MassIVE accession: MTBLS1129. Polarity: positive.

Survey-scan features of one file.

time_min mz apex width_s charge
5.60 408.253 6.0e3 3 -
5.60 421.167 3.7e3 2 -
5.61 326.173 5.3e3 3 -
5.61 408.248 4.7e3 3 -
5.62 382.316 1.5e4 3 1
5.62 175.132 8.1e3 3 -
5.62 287.617 3.6e3 3 -
5.62 468.527 1.8e4 2 -
5.62 552.260 1.8e4 3 1
5.62 282.281 8.8e3 3 -
5.62 569.249 6.0e3 3 -
5.63 262.637 1.1e4 3 -
5.63 295.608 9.9e3 3 2
5.63 450.293 5.4e3 3 -
5.63 396.312 4.7e3 3 -
5.64 237.002 5.5e3 2 -
5.64 263.201 7.4e3 2 -
5.65 474.255 4.8e3 3 -
5.66 311.258 2.1e4 3 1
5.66 245.615 8.0e3 3 -
5.66 453.275 7.1e3 3 1
5.66 447.179 6.4e3 3 1
5.66 477.244 6.3e3 4 -
5.66 350.255 5.0e3 5 -
5.67 518.322 9.8e3 3 1
5.68 167.549 4.2e3 38 -
5.68 578.277 6.0e3 3 1
5.68 229.269 5.3e3 3 -
5.68 308.613 4.0e3 3 -
5.69 266.638 3.1e4 2 2
5.69 516.304 1.2e4 3 1
5.69 272.933 7.9e3 3 -
5.69 542.327 3.8e3 2 1
5.71 239.969 7.5e3 3 -
5.71 231.910 5.7e3 3 -
5.71 627.533 4.2e3 39 -
5.71 241.175 3.9e3 3 -
5.72 252.269 2.4e4 2 1
5.72 282.583 2.2e4 2 -
5.72 266.284 1.8e4 2 1
5.72 272.936 7.5e3 3 -
5.72 384.241 6.8e3 3 1
5.72 306.297 5.8e3 3 1
5.72 264.268 1.7e4 3 -
5.73 217.104 3.6e3 6 -
5.74 149.059 9.1e3 3 -
5.74 125.084 3.8e3 14 -
5.75 301.071 3.6e3 4 -
5.76 605.548 5.5e3 89 -
5.77 242.285 1.2e4 3 1
5.77 410.265 1.1e4 3 1
5.77 435.279 1.1e4 4 -
5.77 491.228 1.0e4 3 -
5.77 237.626 8.7e3 3 1
5.77 470.197 7.6e3 3 -
5.77 471.249 6.6e3 2 2
5.77 431.210 6.1e3 3 -
5.77 553.222 4.3e3 2 -
5.77 374.322 3.9e3 2 -
5.78 242.282 1.3e4 3 1
5.78 429.169 8.8e3 3 1
5.78 264.590 6.0e3 2 -
5.78 280.263 4.1e3 3 -
5.78 254.621 3.9e3 3 -
5.78 760.587 3.9e3 4 -
5.79 429.173 7.8e3 3 1
5.79 284.295 4.5e3 2 -
5.79 492.273 1.4e4 2 2
5.79 511.245 3.7e3 2 2
5.80 601.282 8.3e3 3 1
5.80 494.726 2.8e4 2 1
5.80 308.616 2.5e4 3 2
5.80 513.298 2.0e4 2 2
5.80 258.653 2.0e4 3 2
5.80 595.266 1.5e4 3 1
5.80 275.644 1.4e4 3 2
5.80 532.278 1.3e4 3 1
5.80 457.231 1.1e4 3 -
5.80 494.845 8.7e3 2 1
5.80 259.150 7.9e3 3 -
5.80 317.108 7.1e3 3 2
5.80 562.298 6.5e3 3 1
5.80 516.537 4.8e3 2 -
5.80 259.651 4.5e3 3 -
5.80 257.634 4.3e3 3 -
5.80 524.281 3.7e3 3 -
5.81 476.311 1.2e4 3 1
5.81 300.626 1.0e4 3 -
5.82 304.298 1.8e4 3 1
5.82 258.278 1.1e4 3 1
5.82 236.999 4.8e3 10 -
5.82 260.641 3.8e3 3 -
5.83 482.323 1.6e4 3 1
5.83 255.193 2.2e4 3 -
5.84 322.294 6.7e3 3 1
5.85 277.236 7.6e3 3 -
5.85 256.299 5.2e3 3 -
5.86 343.245 2.4e4 3 1
5.86 511.157 1.5e4 3 1
5.86 321.261 1.5e4 3 -
5.86 527.131 9.3e3 3 1
5.86 272.933 6.6e3 17 -
5.86 126.990 4.5e3 13 -
5.86 366.321 3.9e3 3 -
5.86 284.295 7.3e3 3 -
5.86 303.306 4.8e3 3 -
5.87 302.305 2.6e4 3 1
5.87 659.246 3.8e3 5 1
5.88 415.353 1.2e4 3 1
5.88 258.623 6.7e3 3 -
5.88 500.274 5.8e3 3 1
5.88 337.273 2.9e4 3 1
5.88 473.198 8.9e3 3 -
5.88 503.261 6.1e3 2 -
5.88 526.294 5.8e3 3 -
5.89 258.626 7.3e3 3 -
5.90 361.272 1.0e4 5 1
5.90 502.294 1.9e4 3 -
5.90 231.907 4.8e3 4 -
5.90 330.126 4.1e3 6 -
5.90 551.261 3.8e3 3 1
5.90 370.358 3.7e3 12 -
5.91 542.321 1.9e4 3 1
5.91 568.340 8.1e3 3 1
5.91 604.292 7.6e3 3 1
5.91 319.193 3.9e3 3 -
5.91 321.622 5.3e3 3 -
5.91 271.660 4.3e3 3 -
5.92 527.263 1.2e4 3 1
5.92 240.102 3.7e3 3 -
5.92 544.337 3.0e4 3 1
5.92 527.258 1.2e4 2 1
5.93 291.646 9.1e3 3 2
5.93 291.196 5.0e3 3 -
5.93 225.911 4.0e3 106 -
5.94 440.278 1.6e4 3 1
5.94 126.994 4.1e3 4 -
5.94 125.087 3.9e3 10 -
5.94 229.142 3.6e3 2 -
5.95 369.351 1.4e4 56 1
5.95 354.283 3.6e3 16 -
5.96 566.275 6.3e3 3 1
5.96 302.614 4.2e3 3 -
5.96 218.151 3.9e3 28 -
5.96 260.641 2.9e4 3 2
5.96 246.129 7.5e3 2 -
5.96 503.187 5.7e3 2 1
5.96 269.643 5.1e3 3 -
5.97 260.638 2.7e4 3 2
5.97 282.625 3.8e3 3 -
5.97 548.273 3.7e3 3 -
5.97 521.198 3.7e3 3 -
5.98 504.304 2.1e4 5 1
5.98 466.294 4.8e3 4 -
5.98 420.307 4.8e3 3 -
5.98 302.214 4.3e3 4 -
5.99 303.647 2.3e4 3 2
5.99 579.291 1.2e4 6 1
5.99 635.250 1.0e4 6 1
5.99 619.282 8.2e3 2 1
5.99 457.227 7.5e3 3 -
5.99 301.075 3.7e3 11 -
5.99 460.281 3.1e4 3 1
5.99 590.321 2.8e4 2 1
5.99 300.600 6.1e3 2 -
5.99 277.597 5.8e3 3 -
5.99 478.688 5.8e3 1 -
5.99 496.213 5.1e3 3 -
5.99 561.279 4.8e3 5 1
5.99 497.765 4.6e3 1 -
6.00 455.187 2.1e4 3 1
6.00 457.399 1.2e4 3 1
6.00 479.185 1.1e4 2 -
6.00 497.200 1.0e4 3 1
6.00 250.634 9.8e3 2 1
6.00 361.272 9.6e3 5 1
6.00 524.274 9.0e3 3 -
6.00 540.238 6.1e3 2 -
6.00 306.277 4.1e3 3 -
6.00 349.102 3.9e3 7 2
6.01 508.339 1.1e4 3 -
6.01 530.295 6.5e3 2 -
6.01 318.130 5.6e3 6 2
6.01 537.256 3.9e3 3 2
6.01 530.789 3.8e3 3 -
6.01 319.196 7.4e3 3 -
6.01 231.908 7.2e3 16 -
6.01 273.957 5.4e3 2 -
6.01 100.111 3.9e3 2 -
6.02 603.292 2.8e4 6 -
6.02 542.558 2.0e4 2 -
6.02 483.248 1.8e4 3 -
6.02 330.127 1.8e4 5 -
6.02 643.279 1.6e4 5 1
6.02 518.290 1.5e4 2 2
6.02 659.249 1.5e4 5 1
6.02 619.275 7.1e3 4 -
6.02 582.297 5.5e3 2 -
6.02 271.660 2.9e4 4 2
6.02 539.315 2.4e4 2 2
6.02 321.624 2.4e4 3 -
6.02 558.294 2.2e4 2 1
6.02 621.287 1.9e4 3 1
6.02 459.355 1.8e4 3 -
6.02 520.869 1.6e4 2 1
6.02 627.296 1.4e4 3 -
6.02 628.293 1.1e4 3 1
6.02 313.635 9.1e3 3 2
6.02 551.310 8.0e3 2 2
6.02 330.623 7.1e3 4 -
6.02 588.312 6.8e3 3 1
6.02 589.793 6.0e3 3 1
6.02 544.578 5.9e3 2 -
6.02 240.099 5.2e3 3 -
6.02 281.645 5.0e3 3 -
6.02 550.301 4.1e3 2 2
6.02 333.621 4.0e3 2 2
6.02 531.319 3.9e3 3 2
6.03 370.354 3.9e3 25 -
6.03 327.078 5.4e3 4 1
6.04 472.340 1.1e4 2 1
6.04 237.619 4.5e3 4 -
6.06 236.999 4.3e3 8 -
6.06 301.077 3.7e3 4 -
6.07 330.336 1.2e4 3 1
6.08 255.945 8.8e3 8 -
6.09 386.326 9.3e3 3 -
6.10 246.129 1.1e4 5 -
6.10 311.257 4.5e3 6 -
6.10 461.194 9.4e3 3 -
6.10 504.239 7.0e3 3 -
6.10 325.272 5.9e3 3 1
6.10 505.243 4.2e3 3 -
6.11 252.623 1.1e4 3 2
6.11 488.274 7.3e3 3 -
6.11 447.251 5.0e3 6 -
6.11 424.553 4.1e3 2 -
6.12 468.345 5.8e3 3 1
6.12 446.263 5.5e3 3 -
6.12 419.187 4.4e3 3 1
6.12 462.227 3.9e3 2 -
6.12 301.071 3.7e3 3 -
6.12 235.169 2.5e4 3 1
6.12 231.618 7.2e3 3 -
6.13 273.646 2.9e4 3 2
6.13 481.259 5.7e3 3 -
6.13 592.289 5.6e3 2 1
6.13 480.263 1.3e4 3 -
6.13 274.148 7.1e3 3 -
6.13 528.306 6.0e3 3 1
6.14 530.320 2.9e4 3 1
6.14 286.310 9.4e3 3 1
6.14 363.289 4.4e3 15 1
6.14 268.301 3.9e3 3 -
6.14 255.628 3.7e3 2 -
6.15 492.241 2.8e4 3 1
6.15 449.195 2.2e4 2 1
6.15 454.513 7.2e3 2 -
6.15 452.275 4.3e3 3 -
6.15 546.354 7.4e3 2 1
6.15 490.221 5.7e3 3 -
6.15 538.244 5.6e3 3 1
6.16 279.233 1.7e4 4 -
6.16 494.289 1.2e4 2 2
6.16 570.353 1.1e4 3 1
6.17 603.298 2.0e4 3 1
6.17 240.099 1.6e4 3 -
6.17 518.555 1.3e4 2 -
6.17 318.119 4.1e3 3 -
6.17 493.793 4.0e3 4 -
6.17 309.625 2.4e4 3 2
6.17 534.293 2.1e4 3 1
6.17 496.743 2.1e4 2 -
6.17 515.312 1.6e4 3 2
6.17 597.281 1.5e4 3 -
6.17 268.660 1.2e4 3 2
6.17 336.221 1.2e4 3 -
6.17 459.247 1.1e4 3 -
6.17 301.633 8.8e3 3 2
6.17 280.170 7.6e3 3 1
6.17 496.859 6.3e3 2 -
6.17 295.191 5.6e3 3 -
6.17 586.306 4.1e3 3 1
6.17 318.620 4.0e3 3 -
6.18 276.654 1.4e4 3 -
6.18 564.313 6.4e3 3 1
6.18 318.627 4.3e3 4 -
6.19 474.357 4.3e3 3 -
6.20 125.083 3.9e3 8 -
6.20 169.026 3.9e3 21 -
6.20 246.129 1.1e4 2 -
6.20 229.139 3.8e3 5 -
6.21 115.963 6.3e3 124 -
6.21 332.330 7.9e3 3 1
6.22 412.342 1.2e4 3 1
6.22 184.003 9.3e3 3 -
6.22 239.966 6.4e3 7 -
6.22 272.933 5.5e3 6 -
6.22 184.984 3.8e3 51 -
6.23 475.278 1.2e4 16 -
6.23 255.945 8.5e3 6 -
6.23 91.505 5.0e3 58 -
6.23 479.322 4.9e3 1 -
6.23 337.103 3.8e3 3 -
6.23 124.087 3.0e4 79 -
6.23 491.244 1.5e4 20 -
6.23 398.326 1.3e4 4 1
6.23 90.507 1.3e4 55 -
6.23 246.125 1.1e4 3 -
6.23 185.116 6.0e3 12 -
6.24 504.307 2.4e4 3 1
6.24 225.911 4.7e3 15 -
6.24 125.086 4.3e3 4 -
6.24 303.231 4.0e3 4 -
6.24 99.513 4.5e3 59 -
6.24 229.139 3.7e3 4 -
6.25 796.539 1.3e4 3 1
6.25 301.076 4.0e3 11 -
6.26 292.656 1.3e4 3 2
6.26 336.312 1.6e4 2 -
6.26 725.555 1.4e4 2 1
6.26 782.565 1.4e4 3 1
6.26 780.546 8.2e3 2 1
6.26 530.322 4.8e3 2 -
6.26 806.561 4.3e3 2 -
6.26 561.143 3.7e3 3 -
6.27 291.254 2.8e4 3 1
6.27 336.309 1.6e4 3 -
6.27 555.234 1.3e4 2 1
6.27 288.600 1.3e4 3 -
6.27 757.467 1.2e4 3 -
6.27 151.096 8.0e3 2 -
6.27 560.223 7.4e3 3 -
6.27 274.602 6.8e3 3 -
6.27 501.227 5.3e3 1 2
6.27 622.198 5.0e3 2 1
6.27 380.335 4.6e3 3 -
6.27 808.579 4.3e3 3 1
6.27 297.604 4.3e3 3 -
6.27 804.549 4.1e3 1 -
6.27 577.215 4.0e3 2 -
6.27 316.232 3.7e3 3 -
6.27 538.244 2.7e4 3 1
6.27 335.277 2.4e4 3 -
6.27 484.254 1.4e4 2 2
6.27 265.596 1.1e4 2 -
6.27 467.208 8.1e3 3 1
6.27 967.502 6.8e3 3 1
6.27 353.165 6.5e3 3 -
6.27 365.134 6.5e3 3 -
6.27 512.208 5.4e3 3 -
6.27 329.209 5.3e3 3 -
6.27 710.893 4.9e3 2 2
6.27 499.725 4.3e3 2 -
6.28 433.231 3.1e4 3 1
6.28 490.222 3.0e4 3 -
6.28 436.495 2.8e4 2 -
6.28 492.741 2.0e4 2 -
6.28 465.277 2.0e4 2 2
6.28 472.214 1.9e4 3 -
6.28 718.881 1.7e4 2 2
6.28 476.497 1.6e4 2 -
6.28 510.215 1.3e4 3 -
6.28 431.187 1.2e4 3 1
6.28 884.467 7.6e3 2 1
6.28 365.139 6.0e3 3 -
6.28 951.531 4.8e3 2 -
6.28 946.021 4.3e3 2 -
6.28 375.203 4.2e3 2 -
6.28 401.288 3.6e3 3 -
6.28 267.136 3.6e3 3 -
6.28 490.227 2.8e4 3 -
6.28 450.357 2.6e4 3 1
6.28 259.147 2.0e4 4 -
6.28 929.545 1.6e4 3 1
6.28 393.240 1.2e4 3 1
6.28 238.636 8.8e3 3 -
6.28 902.476 7.1e3 3 1
6.28 691.460 4.4e3 3 -
6.28 618.247 3.8e3 2 -
6.29 739.905 1.9e4 2 2
6.29 342.511 6.2e3 3 3
6.29 505.775 6.1e3 3 -
6.29 732.408 5.9e3 1 -
6.29 464.776 5.2e3 3 -
6.29 491.732 4.3e3 3 -
6.29 415.218 3.6e3 3 -
6.29 513.261 2.7e4 3 2
6.29 505.274 2.5e4 3 1
6.29 472.768 1.9e4 3 -
6.29 971.582 1.7e4 2 1
6.29 494.517 1.3e4 2 -
6.29 988.067 8.7e3 2 -
6.29 933.591 7.0e3 3 1
6.29 979.578 5.2e3 2 2
6.29 745.456 4.3e3 3 -
6.29 605.302 3.7e3 3 -
6.30 993.120 1.5e4 3 1
6.30 463.762 1.2e4 3 2
6.30 495.791 1.1e4 3 -
